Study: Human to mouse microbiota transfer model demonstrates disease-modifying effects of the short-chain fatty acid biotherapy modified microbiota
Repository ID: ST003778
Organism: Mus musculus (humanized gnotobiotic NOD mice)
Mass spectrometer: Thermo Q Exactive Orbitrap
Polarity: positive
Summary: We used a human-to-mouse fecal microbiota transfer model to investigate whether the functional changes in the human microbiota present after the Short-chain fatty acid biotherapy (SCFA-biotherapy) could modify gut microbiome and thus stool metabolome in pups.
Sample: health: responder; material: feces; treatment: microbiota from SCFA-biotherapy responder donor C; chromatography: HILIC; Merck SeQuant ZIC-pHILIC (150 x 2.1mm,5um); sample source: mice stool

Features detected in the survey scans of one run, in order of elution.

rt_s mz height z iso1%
457 253.0711 3.0e6 - -
457 338.1229 1.6e6 - -
457 397.1135 1.2e6 - -
457 396.1293 1.0e6 - -
458 310.1290 4.3e6 - -
458 380.1339 4.3e6 - -
458 118.0865 3.2e6 - -
458 313.1190 3.2e6 - -
458 292.1179 3.0e6 - -
458 355.1859 2.7e6 - -
458 482.3604 2.7e6 - -
458 308.1123 2.7e6 - -
458 447.1293 2.4e6 - -
458 364.1390 2.0e6 - -
458 316.3216 1.8e6 - -
458 345.1455 1.5e6 - -
458 423.1783 1.3e6 - -
458 225.0763 1.2e6 - -
458 372.1659 1.0e6 - -
459 322.1424 4.5e6 - -
459 324.1434 4.2e6 - -
459 279.1349 3.9e6 - -
459 266.1249 3.7e6 - -
459 352.1388 3.0e6 - -
459 243.0868 2.8e6 - -
459 287.1403 2.5e6 - -
459 280.1178 2.4e6 - -
459 306.1336 2.3e6 - -
459 477.1411 2.3e6 - -
459 298.0967 2.3e6 - -
459 354.1546 2.2e6 - -
459 296.1491 2.1e6 - -
459 343.1301 2.1e6 - -
459 473.2142 2.1e6 - -
459 301.1189 2.0e6 - -
459 280.1547 2.0e6 - -
459 168.1136 2.0e6 - -
459 362.1234 1.8e6 - -
459 478.2945 1.8e6 - -
459 350.1237 1.8e6 - -
459 169.0976 1.7e6 - -
459 326.2083 1.7e6 - -
459 286.1287 1.5e6 - -
459 308.1498 1.4e6 - -
459 338.1601 1.4e6 - -
459 332.1991 1.4e6 - -
459 480.3095 1.3e6 - -
459 512.2039 1.2e6 - -
459 241.1284 1.2e6 - -
459 267.1130 1.1e6 - -
460 310.1476 5.2e6 - -
460 312.1430 5.1e6 - -
460 342.1540 4.7e6 - -
460 263.1393 4.6e6 - -
460 591.3187 4.5e6 1 47
460 402.2857 4.5e6 - -
460 338.1363 4.4e6 - -
460 260.1286 4.2e6 - -
460 248.1145 4.1e6 - -
460 323.1236 3.8e6 - -
460 268.1180 3.8e6 - -
460 520.2813 3.3e6 - -
460 213.1238 3.2e6 - -
460 302.2086 3.2e6 - -
460 359.2294 3.1e6 - -
460 239.1395 3.1e6 - -
460 336.2536 3.1e6 - -
460 297.1811 3.0e6 - -
460 153.0663 3.0e6 - -
460 243.0979 3.0e6 - -
460 254.1506 2.9e6 - -
460 316.2853 2.8e6 - -
460 317.1135 2.8e6 1 31
460 318.3009 2.7e6 - -
460 212.1287 2.7e6 - -
460 456.3318 2.7e6 - -
460 268.1300 2.6e6 - -
460 184.1088 2.6e6 - -
460 326.1603 2.5e6 - -
460 340.1383 2.5e6 - -
460 326.2698 2.5e6 - -
460 361.1399 2.4e6 - -
460 206.1182 2.4e6 - -
460 379.1504 2.4e6 - -
460 374.2454 2.4e6 - -
460 154.0870 2.3e6 - -
460 196.1340 2.3e6 - -
460 188.1288 2.3e6 - -
460 325.1763 2.3e6 - -
460 211.1083 2.3e6 - -
460 234.1503 2.2e6 - -
460 468.3079 2.2e6 - -
460 347.1601 2.2e6 - -
460 332.2182 2.2e6 - -
460 208.1340 2.0e6 - -
460 369.1663 2.0e6 - -
460 321.1448 1.9e6 - -
460 417.2024 1.9e6 - -
460 198.1132 1.9e6 - -
460 428.3017 1.9e6 - -
460 345.1826 1.9e6 - -
460 330.2647 1.9e6 - -
460 293.1498 1.8e6 - -
460 97.0399 1.7e6 - -
460 336.1441 1.7e6 - -
460 304.1186 1.7e6 - -
460 389.1711 1.6e6 - -
460 395.1828 1.6e6 - -
460 400.2699 1.6e6 - -
460 350.2077 1.5e6 - -
460 298.1426 1.5e6 - -
460 285.1238 1.5e6 - -
460 381.1662 1.5e6 - -
460 249.1245 1.5e6 - -
460 246.1130 1.4e6 - -
460 253.1553 1.4e6 - -
460 334.1291 1.3e6 - -
460 318.2038 1.3e6 - -
460 234.1130 1.3e6 - -
460 411.2955 1.3e6 - -
460 378.2480 1.2e6 - -
460 304.1531 1.2e6 - -
460 316.1387 1.2e6 - -
460 316.1190 1.2e6 - -
460 367.1866 1.1e6 - -
460 393.1664 1.1e6 - -
460 318.1338 1.0e6 - -
460 388.1877 1.0e6 - -
460 287.1249 1.0e6 - -
460 291.1333 1.0e6 - -
460 412.2447 9.8e5 - -
461 267.1344 4.9e6 - -
461 541.2674 4.4e6 1 56
461 228.1237 4.1e6 - -
461 262.1076 4.0e6 - -
461 306.1488 3.5e6 - -
461 329.1139 3.2e6 - -
461 443.1620 3.1e6 - -
461 217.1553 3.1e6 - -
461 479.2147 2.8e6 - -
461 323.1599 2.7e6 - -
461 283.1658 2.7e6 - -
461 224.1284 2.6e6 - -
461 425.1923 2.6e6 - -
461 391.2086 2.6e6 - -
461 375.1892 2.5e6 - -
461 220.0977 2.5e6 - -
461 452.3123 2.4e6 - -
461 334.2381 2.4e6 - -
461 254.1389 2.4e6 - -
461 337.1754 2.2e6 - -
461 304.1880 2.2e6 - -
461 367.1505 2.1e6 - -
461 307.1281 2.1e6 - -
461 200.1400 2.0e6 - -
461 550.2929 2.0e6 - -
461 353.1705 2.0e6 - -
461 250.1440 1.9e6 - -
461 170.1182 1.9e6 - -
461 273.1234 1.8e6 - -
461 330.2035 1.8e6 - -
461 363.1554 1.8e6 - -
461 288.1930 1.8e6 - -
461 307.1657 1.8e6 - -
461 336.1928 1.8e6 - -
461 257.1502 1.7e6 - -
461 242.1392 1.7e6 - -
461 277.1187 1.7e6 - -
461 283.1284 1.7e6 - -
461 255.0864 1.7e6 - -
461 278.1393 1.7e6 - -
461 299.1601 1.7e6 - -
461 326.1737 1.7e6 - -
461 266.1392 1.6e6 - -
461 394.1982 1.6e6 - -
461 398.1450 1.6e6 - -
461 237.1350 1.5e6 - -
461 305.1505 1.5e6 - -
461 336.2293 1.5e6 - -
461 261.1248 1.5e6 - -
461 321.2182 1.4e6 - -
461 227.0923 1.4e6 - -
461 365.1713 1.4e6 - -
461 431.1832 1.3e6 - -
461 315.1356 1.3e6 - -
461 564.2388 1.3e6 - -
461 616.2855 1.3e6 - -
461 317.1509 1.3e6 - -
461 329.1345 1.3e6 - -
461 444.2132 1.3e6 - -
461 298.1779 1.2e6 - -
461 321.1585 1.2e6 - -
461 258.0798 1.2e6 - -
461 251.1394 1.2e6 - -
461 444.2959 1.1e6 - -
461 218.0822 1.1e6 - -
461 329.1511 1.0e6 - -
461 137.0602 9.8e5 - -
461 366.1551 9.7e5 - -
461 275.1394 9.6e5 - -
462 556.2994 4.7e6 1 48
462 327.1548 4.1e6 - -
462 172.0973 3.8e6 - -
462 252.1236 3.6e6 - -
462 174.1131 3.4e6 - -
462 341.1703 3.4e6 - -
462 332.1839 3.3e6 - -
462 549.2912 3.3e6 - -
462 300.1926 2.7e6 - -
462 269.1749 2.6e6 - -
462 335.1618 2.5e6 - -
462 264.1233 2.4e6 - -
462 269.1492 2.1e6 - -
462 389.2052 2.1e6 - -
462 377.1925 2.1e6 - -
462 238.0715 1.9e6 - -
462 364.1874 1.7e6 - -
462 364.2237 1.7e6 - -
462 133.1016 1.7e6 - -
462 258.1237 1.6e6 - -
462 431.2152 1.6e6 - -
462 274.1770 1.5e6 - -
462 218.1393 1.4e6 - -
462 347.2429 1.4e6 - -
462 452.2406 1.3e6 - -
462 247.1297 1.3e6 - -
462 247.1084 1.3e6 - -
462 375.1558 1.2e6 - -
462 358.1496 1.1e6 - -
463 296.1126 4.2e6 - -
463 258.1344 4.1e6 - -
463 226.1192 3.3e6 - -
463 301.1039 2.7e6 - -
463 278.1019 2.4e6 - -
463 333.1449 2.0e6 - -
463 297.1572 2.0e6 - -
463 228.1601 2.0e6 - -
463 216.1027 2.0e6 - -
463 352.1879 1.7e6 - -
463 190.0506 1.7e6 - -
463 276.1081 1.5e6 - -
463 195.0659 1.3e6 - -
463 350.1737 1.2e6 - -
463 132.1022 1.1e6 - -
464 222.0770 3.8e6 - -
464 142.0980 3.1e6 - -
464 284.1262 2.8e6 - -
464 228.0697 2.6e6 - -
464 263.1034 2.3e6 - -
464 258.1459 1.9e6 - -
464 269.0663 1.6e6 - -
464 325.1050 1.5e6 - -
464 331.1504 1.4e6 - -
464 101.0599 1.1e6 - -
464 658.1984 3.6e6 1 38
464 322.1281 2.0e6 - -
464 140.0710 1.9e6 - -
464 388.1602 1.3e6 - -
464 368.1465 1.2e6 - -
465 255.1342 4.2e6 - -
465 98.0602 3.7e6 - -
465 216.1237 3.6e6 - -
465 284.1118 3.0e6 - -
465 214.1193 2.6e6 - -
465 200.1289 1.7e6 - -
465 264.1089 1.7e6 - -
465 295.0793 1.4e6 - -
465 467.2878 1.2e6 - -
465 195.1135 1.1e6 - -
465 511.3290 1.0e6 - -
465 173.0815 1.0e6 - -
466 184.0974 2.9e6 - -
466 149.0714 2.7e6 - -
466 290.1028 2.4e6 - -
466 506.2797 2.2e6 - -
466 186.1133 2.1e6 - -
466 230.1394 1.9e6 - -
466 312.1587 1.8e6 - -
466 224.1131 1.7e6 - -
466 220.1086 1.5e6 - -
466 260.2590 1.5e6 - -
466 276.0889 1.4e6 - -
466 330.1680 1.2e6 - -
466 147.0768 1.1e6 - -
466 108.0446 1.1e6 - -
466 181.0978 1.1e6 - -
467 223.1083 3.8e6 - -
467 231.1341 2.5e6 - -
467 339.1072 2.3e6 - -
467 248.1499 1.5e6 - -
467 255.1071 1.5e6 - -
467 162.0554 1.3e6 - -
467 99.0442 1.1e6 - -
467 306.1559 1.0e6 - -
467 278.1137 1.0e6 - -
468 267.0976 1.7e6 - -
468 245.1226 9.7e5 - -
469 213.0875 2.2e6 - -
469 493.1411 1.5e6 - -
469 282.1463 1.3e6 - -
470 287.0557 3.8e6 - -
470 166.0867 2.9e6 - -
470 314.1594 1.1e6 - -
470 120.0447 1.1e6 - -
470 316.1193 9.6e5 - -
471 316.1901 3.0e6 - -
471 298.1276 2.9e6 - -
471 239.1025 2.9e6 - -
471 337.1398 1.5e6 - -
471 405.1664 1.3e6 - -
471 181.0866 1.2e6 - -
472 206.0930 5.1e6 - -
472 266.1026 3.9e6 - -
472 288.1442 3.4e6 - -
472 294.1324 3.3e6 - -
472 234.0878 3.2e6 - -
472 369.1779 1.8e6 - -
472 598.1779 1.2e6 - -
472 144.9826 9.7e5 - -
473 260.0921 2.6e6 - -
473 365.1433 1.6e6 - -
473 180.1024 1.4e6 - -
473 261.0968 9.6e5 - -
474 190.1444 3.6e6 - -
474 333.1576 1.7e6 - -
474 210.0876 1.3e6 - -
474 208.0612 1.2e6 - -
474 299.1607 1.0e6 - -
475 194.1181 2.6e6 - -
475 173.0926 2.1e6 - -
475 628.1873 2.0e6 - -
475 331.1985 2.0e6 - -
475 190.0869 1.9e6 - -
475 397.1132 1.3e6 - -
475 338.1228 1.3e6 - -
475 166.0504 1.2e6 - -
475 244.2638 1.0e6 - -
475 268.1546 9.6e5 - -
475 269.1620 4.4e6 1 13
475 300.1435 2.6e6 - -
475 234.0436 1.2e6 - -
476 120.0559 3.1e6 - -
476 556.1563 3.1e6 - -
476 293.0637 2.8e6 - -
476 301.0858 2.4e6 - -
476 320.1255 1.5e6 - -
476 300.1071 1.3e6 - -
476 308.1349 1.2e6 - -
476 357.2136 1.0e6 - -
476 209.1031 1.0e6 - -
477 198.0878 4.0e6 - -
477 252.0869 3.9e6 - -
477 280.1399 1.1e6 - -
477 154.0978 1.0e6 - -
478 467.2517 1.9e6 - -
478 233.1027 1.9e6 - -
478 134.0814 1.5e6 - -
479 351.1682 4.7e6 - -
479 282.1095 1.9e6 - -
479 399.1880 1.5e6 - -
479 159.0768 1.4e6 - -
479 235.0605 1.2e6 - -
480 224.0593 4.6e6 - -
480 318.0974 3.5e6 - -
480 238.1442 3.1e6 - -
480 311.1240 1.8e6 - -
480 245.1016 1.5e6 - -
480 349.1401 1.3e6 - -
480 335.1363 1.3e6 - -
480 130.0866 1.0e6 - -
480 294.1190 1.0e6 - -
481 237.0870 3.6e6 - -
481 213.1075 2.1e6 - -
482 210.0767 3.6e6 - -
482 248.1035 1.9e6 - -
482 435.1786 1.0e6 - -
482 232.1079 9.8e5 - -
483 265.1172 4.7e6 - -
483 189.0876 2.8e6 - -
483 268.1044 2.7e6 - -
483 214.0710 2.3e6 - -
483 154.0615 1.2e6 - -
483 403.1839 1.2e6 - -
483 217.0713 1.1e6 - -
483 388.1605 1.0e6 - -
483 230.0219 9.7e5 - -
484 330.1012 4.6e6 1 16
484 128.0496 4.5e6 - -
484 405.1063 2.8e6 1 30
484 316.1527 2.5e6 - -
484 211.1191 1.7e6 - -
484 419.1641 1.6e6 - -
484 387.1889 1.4e6 - -
484 380.1815 1.4e6 - -
484 286.1069 1.1e6 - -
484 115.0504 1.0e6 - -
485 343.1637 2.6e6 - -
485 220.1371 1.6e6 - -
485 298.1428 1.3e6 - -
485 334.1294 1.2e6 - -
